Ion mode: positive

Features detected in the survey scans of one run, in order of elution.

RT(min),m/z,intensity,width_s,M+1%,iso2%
20.78,217.179,6.9e5,16,-,-
20.78,316.097,6.9e5,9,-,-
20.78,358.131,4.7e5,16,-,-
20.78,360.131,4.0e5,13,-,-
20.78,198.593,3.3e5,25,-,-
20.78,251.185,2.6e5,57,-,-
20.83,266.244,1.3e6,28,-,-
20.88,237.938,1.9e5,25,-,-
20.94,199.029,8.7e5,9,-,-
20.94,304.892,8.6e5,53,-,-
20.94,200.996,3.9e5,63,-,-
20.94,197.992,3.7e5,25,-,-
20.94,321.894,3.1e5,60,-,-
20.94,241.884,2.8e5,66,-,-
20.94,228.019,2.0e5,31,-,-
20.99,186.955,7.0e5,16,-,-
20.99,214.090,5.5e5,38,-,-
20.99,230.982,3.9e5,82,-,-
20.99,211.004,3.8e5,38,-,-
20.99,200.991,3.3e5,76,-,-
20.99,239.225,3.3e5,35,-,-
20.99,141.958,3.2e5,76,-,-
20.99,171.993,2.8e5,19,-,-
20.99,158.986,1.7e5,41,-,-
20.99,168.980,1.5e5,19,-,-
21.04,199.029,1.3e6,35,-,-
21.04,184.986,1.1e6,41,-,-
21.04,277.965,8.5e5,13,-,-
21.04,158.961,5.6e5,44,-,-
21.04,224.012,3.8e5,22,-,-
21.04,173.030,2.8e5,53,-,-
21.04,203.983,2.3e5,35,-,-
21.09,303.884,1.1e6,50,-,-
21.09,154.990,7.5e5,66,-,-
21.09,203.971,4.1e5,25,-,-
21.09,254.915,1.5e5,31,-,-
21.15,145.310,1.3e6,13,-,-
21.15,184.985,1.0e6,16,-,-
21.15,266.244,9.2e5,22,-,-
21.15,245.993,6.3e5,16,-,-
